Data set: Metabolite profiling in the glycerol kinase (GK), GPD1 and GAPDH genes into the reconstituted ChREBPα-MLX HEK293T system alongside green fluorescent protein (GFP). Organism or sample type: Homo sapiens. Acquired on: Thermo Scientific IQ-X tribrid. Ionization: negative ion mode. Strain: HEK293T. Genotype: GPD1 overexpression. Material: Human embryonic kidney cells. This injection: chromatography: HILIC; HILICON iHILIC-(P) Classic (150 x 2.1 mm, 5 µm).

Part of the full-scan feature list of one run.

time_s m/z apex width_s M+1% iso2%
92 167.108 8.7e4 13 - -
92 211.061 7.4e4 13 - -
92 169.123 6.8e4 9 - -
92 388.155 3.7e4 6 - -
92 285.171 3.4e4 25 - -
92 409.236 3.3e4 7 - -
92 195.033 3.1e4 6 - -
92 343.212 3.1e4 12 - -
92 277.129 2.8e4 21 - -
92 267.087 2.2e4 18 - -
92 311.113 2.1e4 18 - -
92 329.233 1.7e4 7 - -
92 265.108 1.5e4 7 - -
93 201.113 2.0e5 10 - -
93 169.014 1.4e5 6 - -
93 748.527 1.2e5 6 44 -
93 287.223 9.4e4 7 - -
93 125.024 5.5e4 6 - -
93 395.256 4.8e4 7 - -
93 239.059 4.0e4 9 - -
93 249.134 3.9e4 7 - -
93 149.107 3.2e4 7 - -
93 195.066 3.2e4 18 - -
93 192.103 2.4e4 6 - -
95 764.522 1.5e5 7 46 -
95 197.045 1.3e5 6 - -
95 742.538 1.2e5 6 - -
95 722.512 1.2e5 6 46 -
95 746.512 9.0e4 6 - -
95 766.536 7.8e4 6 - -
95 738.507 6.0e4 6 - -
95 178.087 5.9e4 6 - -
95 788.523 5.2e4 6 - -
95 740.522 4.7e4 6 - -
95 174.059 4.0e4 9 - -
95 277.165 3.3e4 6 - -
95 212.075 2.8e4 62 - -
95 99.081 2.7e4 9 - -
95 251.092 1.8e4 12 - -
96 714.507 1.8e5 6 - -
96 182.046 1.8e5 7 - -
96 255.087 1.8e5 19 - -
96 205.108 1.6e5 6 - -
96 97.066 1.2e5 4 - -
96 85.029 1.2e5 9 - -
96 201.149 1.1e5 7 - -
96 118.904 1.1e5 4 - -
96 301.129 1.0e5 18 16 -
96 229.072 9.6e4 16 - -
96 218.049 8.5e4 9 - -
96 315.145 8.3e4 25 - -
96 142.087 8.0e4 7 - -
96 688.491 7.9e4 6 - -
96 271.155 7.7e4 10 - -
96 269.139 7.5e4 12 - -
96 283.119 7.4e4 21 - -
96 583.255 7.3e4 6 - -
96 186.077 7.0e4 9 - -
96 142.100 6.4e4 10 - -
96 287.150 5.9e4 25 - -
96 762.506 5.5e4 6 50 -
96 625.334 5.1e4 6 - -
96 181.123 4.9e4 7 - -
96 331.176 4.9e4 16 - -
96 197.118 4.8e4 13 - -
96 327.145 4.6e4 19 - -
96 209.082 4.4e4 21 - -
96 237.077 4.3e4 15 - -
96 91.022 4.2e4 10 - -
96 568.334 4.1e4 6 - -
96 299.223 3.7e4 7 - -
96 235.082 3.5e4 9 - -
96 281.103 3.3e4 16 - -
96 217.144 3.1e4 10 - -
96 357.155 2.7e4 19 - -
96 216.124 2.6e4 7 - -
96 325.129 2.4e4 21 - -
96 373.187 2.4e4 25 - -
96 339.145 2.0e4 19 - -
96 305.124 2.0e4 39 - -
96 116.900 1.5e4 10 - -
96 323.114 1.4e4 9 - -
98 239.092 1.9e5 9 11 -
98 213.113 1.8e5 10 18 -
98 257.139 1.7e5 10 14 -
98 167.071 1.6e5 21 - -
98 155.108 1.5e5 10 - -
98 275.113 1.2e5 18 - -
98 261.134 1.2e5 16 - -
98 269.103 1.2e5 15 - -
98 233.103 1.2e5 10 - -
98 621.302 9.8e4 7 - -
98 297.170 8.9e4 7 - -
98 299.150 8.4e4 25 - -
98 241.072 8.3e4 9 - -
98 225.077 7.9e4 16 - -
98 137.097 7.1e4 12 - -
98 181.087 7.0e4 18 - -
98 203.056 6.6e4 7 - -
98 136.892 6.5e4 13 - -
98 359.171 6.2e4 7 - -
98 243.160 6.1e4 24 - -
98 317.160 6.0e4 19 - -
98 165.019 5.8e4 73 - -
98 281.248 5.8e4 7 - -
98 205.160 5.5e4 10 - -
98 299.113 5.4e4 24 - -
98 345.155 5.1e4 9 - -
98 114.902 4.7e4 18 - -
98 75.009 4.6e4 21 - -
98 313.129 4.6e4 22 - -
98 129.444 4.6e4 6 - -
98 128.668 4.6e4 6 - -
98 102.056 4.5e4 71 - -
98 297.098 4.3e4 13 - -
98 303.108 4.2e4 15 - -
98 149.994 4.2e4 87 - -
98 347.171 4.1e4 10 - -
98 289.093 3.9e4 7 - -
98 155.035 3.8e4 12 - -
98 285.098 3.7e4 24 - -
98 329.124 3.7e4 10 - -
98 327.181 3.7e4 24 - -
98 341.160 3.2e4 22 - -
98 355.140 3.0e4 10 - -
98 165.092 3.0e4 21 - -
98 140.072 2.9e4 19 - -
98 113.055 2.8e4 63 - -
98 102.020 2.7e4 43 - -
98 162.982 2.7e4 45 - -
98 343.140 2.5e4 22 - -
98 300.191 2.4e4 18 - -
98 323.150 2.4e4 18 - -
98 114.020 2.3e4 13 - -
98 135.894 2.2e4 7 - -
98 223.028 2.1e4 10 - -
98 118.992 2.0e4 27 - -
98 333.155 2.0e4 21 - -
98 387.166 2.0e4 7 - -
98 112.988 1.9e4 15 - -
98 359.207 1.8e4 12 - -
98 151.112 1.8e4 9 - -
98 315.108 1.7e4 18 - -
98 341.124 1.6e4 10 - -
99 183.066 1.6e5 18 - -
99 137.024 1.1e5 6 - -
99 163.076 1.0e5 7 - -
99 219.124 9.9e4 7 - -
99 285.207 9.2e4 9 - -
99 374.244 8.4e4 6 - -
99 496.267 7.2e4 6 - -
99 289.165 4.3e4 10 - -
99 154.087 2.9e4 18 - -
99 431.228 2.1e4 6 - -
99 273.171 2.0e4 28 - -
99 329.197 1.8e4 7 - -
101 663.291 1.8e5 7 33 -
101 153.092 1.7e5 7 - -
101 197.082 1.5e5 19 - -
101 243.087 1.4e5 28 13 -
101 123.045 1.3e5 7 - -
101 204.033 1.2e5 7 - -
101 287.113 1.0e5 19 19 -
101 429.080 8.5e4 6 - -
101 448.306 7.8e4 6 - -
101 160.044 7.5e4 7 - -
101 259.082 7.2e4 19 - -
101 569.273 7.1e4 6 34 -
101 203.129 5.9e4 16 - -
101 303.145 5.7e4 18 - -
101 358.198 5.4e4 6 - -
101 229.156 5.3e4 7 - -
101 302.107 4.9e4 6 - -
101 330.203 3.9e4 6 - -
101 233.139 3.6e4 6 - -
101 129.047 2.9e4 9 - -
101 238.108 2.5e4 25 - -
101 274.138 2.4e4 28 - -
101 271.082 2.2e4 24 - -
101 227.056 2.1e4 21 - -
101 371.171 1.7e4 19 - -
101 177.056 1.7e4 9 - -
101 345.192 1.4e4 18 - -
101 139.113 1.3e4 13 - -
102 237.124 8.5e4 73 - -
102 286.177 8.0e4 6 - -
102 103.004 7.3e4 7 - -
102 235.119 6.8e4 7 - -
102 149.061 6.7e4 12 - -
102 844.570 6.5e4 7 - -
102 164.035 6.0e4 4 - -
102 167.035 5.6e4 9 - -
102 261.098 5.2e4 15 - -
102 842.555 4.5e4 6 51 -
102 301.202 3.8e4 16 - -
102 868.569 3.7e4 6 - -
102 309.171 3.5e4 25 - -
102 170.082 3.4e4 10 - -
102 245.067 2.9e4 12 - -
102 325.165 2.8e4 25 - -
102 309.134 2.1e4 18 - -
102 832.570 2.0e4 6 - -
102 339.181 1.9e4 6 - -
102 151.040 1.9e4 13 - -
102 293.176 1.8e4 25 - -
103 189.113 2.1e5 7 - -
103 225.113 1.1e5 19 - -
103 125.097 8.2e4 10 - -
103 190.054 7.6e4 6 - -
103 778.560 6.5e4 9 38 -
103 191.092 4.9e4 12 - -
103 699.496 4.8e4 7 58 -
103 804.576 4.3e4 10 - -
103 806.591 3.3e4 7 - -
103 673.479 3.3e4 7 - -
103 267.053 3.2e4 12 - -
103 245.176 3.0e4 15 - -
103 355.176 2.9e4 9 - -
103 295.119 2.7e4 21 - -
103 816.539 2.7e4 6 - -
103 758.570 2.5e4 6 - -
103 206.049 2.1e4 9 - -
105 764.507 1.9e5 7 46 -
105 187.061 1.7e5 12 9 -
105 766.522 1.7e5 7 40 -
105 217.072 1.5e5 18 - -
105 790.523 1.1e5 7 44 -
105 159.030 9.8e4 7 - -
105 158.118 8.7e4 6 - -
105 253.108 7.5e4 10 - -
105 317.126 7.1e4 10 - -
105 671.465 6.7e4 9 51 -
105 313.165 6.4e4 22 - -
105 206.082 6.3e4 10 - -
105 165.041 6.1e4 6 - -
105 141.056 6.0e4 13 - -
105 773.544 5.8e4 6 41 -
105 267.124 5.8e4 12 - -
105 154.014 5.1e4 4 - -
105 776.544 5.0e4 7 43 -
105 243.135 5.0e4 6 - -
105 806.554 4.9e4 7 52 -
105 147.045 4.2e4 6 - -
105 179.038 4.0e4 6 - -
105 240.064 3.8e4 6 - -
105 645.449 3.8e4 9 - -
105 730.539 3.6e4 6 - -
105 801.575 3.5e4 7 - -
105 357.192 3.1e4 15 - -
105 174.023 2.6e4 7 - -
105 343.176 2.1e4 27 - -
105 256.091 2.0e4 7 - -
105 251.129 1.7e4 6 - -
105 209.118 1.5e4 18 - -
106 87.045 1.9e5 7 - -
106 738.492 1.4e5 6 - -
106 291.145 1.3e5 7 - -
106 71.050 1.2e5 4 - -
106 141.092 8.8e4 18 - -
106 189.077 8.7e4 40 - -
106 83.050 7.9e4 9 - -
106 249.124 7.3e4 6 - -
106 130.087 7.3e4 12 - -
106 123.081 6.5e4 12 - -
106 153.056 6.3e4 22 - -
106 314.171 6.1e4 7 - -
106 137.061 5.1e4 18 - -
106 635.260 4.7e4 7 - -
106 83.014 4.2e4 7 - -
106 287.186 3.2e4 10 - -
106 132.868 2.7e4 31 - -
106 371.207 2.5e4 18 - -
106 316.186 2.4e4 7 - -
106 177.077 2.2e4 6 - -
106 164.072 1.8e4 24 - -
106 179.071 1.7e4 34 - -
108 99.045 1.7e5 12 - -
108 185.045 1.2e5 10 - -
108 210.044 7.8e4 6 - -
108 257.120 4.1e4 12 - -
108 121.066 2.5e4 21 - -
108 237.113 2.1e4 9 - -
108 119.035 1.9e4 71 - -
108 387.202 1.7e4 24 - -
109 176.021 2.1e5 6 18 13
109 243.124 2.0e5 9 12 -
109 161.082 1.2e5 9 - -
109 172.098 1.1e5 7 - -
109 265.148 1.0e5 39 - -
109 464.314 8.5e4 7 - -
109 285.134 8.1e4 27 - -
109 329.160 8.0e4 9 - -
109 123.902 7.0e4 27 - -
109 391.004 6.7e4 6 - -
109 315.181 6.2e4 19 - -
109 375.031 6.1e4 6 - -
109 301.165 4.3e4 24 - -
109 130.931 4.1e4 15 - -
109 137.940 4.1e4 88 - -
109 95.050 3.4e4 19 - -
109 109.066 3.3e4 31 - -
109 151.076 3.2e4 30 - -
109 528.309 3.0e4 6 - -
109 116.934 2.8e4 13 - -
109 317.197 2.7e4 7 - -
109 138.020 2.7e4 6 - -
109 125.900 2.6e4 28 - -
109 235.082 2.4e4 12 - -
109 184.098 2.3e4 9 - -
109 303.217 2.3e4 18 - -
109 189.040 1.8e4 12 - -
109 235.109 1.6e4 6 - -
109 308.187 1.6e4 12 - -
109 124.040 1.6e4 64 - -
109 132.929 1.4e4 24 - -
109 230.111 1.3e4 24 - -
111 152.986 2.2e5 7 - -
111 178.027 1.9e5 6 21 -
111 259.155 1.6e5 9 13 -
111 462.299 1.3e5 6 - -
111 763.559 1.2e5 7 37 -
111 761.544 9.4e4 6 42 -
111 415.067 8.3e4 6 - -
111 257.176 5.8e4 7 - -
111 129.019 5.4e4 7 - -
111 114.936 5.2e4 25 - -
111 128.084 4.8e4 4 - -
111 526.293 4.5e4 6 - -
111 183.033 4.5e4 9 - -
111 231.160 3.1e4 29 - -
111 506.324 2.8e4 6 - -
111 207.066 2.7e4 19 - -
111 103.040 2.7e4 28 - -
111 616.470 2.5e4 6 - -
111 165.023 2.4e4 7 - -
111 141.019 1.8e4 10 - -
111 330.149 1.7e4 7 - -
112 480.309 2.0e5 7 26 -
112 500.278 1.5e5 7 28 -
112 158.046 8.2e4 10 - -
112 250.072 7.4e4 10 - -
112 219.124 7.1e4 7 - -
112 241.125 6.8e4 9 - -
112 524.278 6.2e4 7 - -
112 137.028 6.2e4 7 - -
112 150.056 4.4e4 12 - -
112 735.529 3.1e4 6 - -
112 83.991 3.0e4 7 - -
114 201.113 2.2e5 10 - -
114 113.061 1.7e5 16 - -
114 275.104 1.3e5 7 - -
114 126.002 8.5e4 9 - -
114 300.156 7.4e4 7 - -
114 184.061 6.5e4 9 - -
114 103.004 6.3e4 9 - -
114 200.056 1.9e4 7 - -
115 113.024 1.1e5 9 - -
115 149.028 4.9e4 6 - -
115 476.278 3.3e4 6 - -
115 234.044 2.2e4 6 - -
115 96.960 1.7e4 13 - -
117 273.134 2.1e5 28 - -
117 128.018 1.8e5 7 - -
117 155.071 1.7e5 22 9 -
117 71.050 1.6e5 6 - -
117 98.061 1.1e5 6 - -
117 135.945 1.1e5 88 - -
117 245.139 9.7e4 19 15 -
117 74.025 9.3e4 16 - -
117 124.991 8.6e4 7 - -
117 144.103 8.1e4 6 - -
117 243.104 7.2e4 6 - -
117 116.072 7.1e4 16 - -
117 191.054 6.9e4 4 - -
117 381.116 6.6e4 4 - -
117 379.154 6.6e4 9 - -
117 212.036 5.7e4 4 - -
117 228.010 5.4e4 4 - -
117 158.028 5.2e4 9 - -
117 261.124 5.1e4 9 - -
117 172.007 5.0e4 6 - -
117 229.119 4.7e4 6 - -
117 93.035 4.6e4 10 - -
117 151.040 4.0e4 12 - -
117 193.087 3.8e4 21 - -
117 237.091 3.8e4 10 - -
117 226.049 3.6e4 4 - -
117 111.009 3.5e4 7 - -
117 156.067 3.3e4 16 - -
117 154.063 2.3e4 6 - -
117 82.030 1.8e4 41 - -
117 140.046 1.8e4 76 - -
117 88.004 1.7e4 34 - -
117 95.025 1.7e4 57 - -
117 107.050 1.6e4 10 - -
117 84.009 1.3e4 40 - -
118 187.061 1.7e5 13 - -
118 450.262 1.1e5 6 23 -
118 153.067 7.0e4 6 - -
118 153.982 5.6e4 7 - -
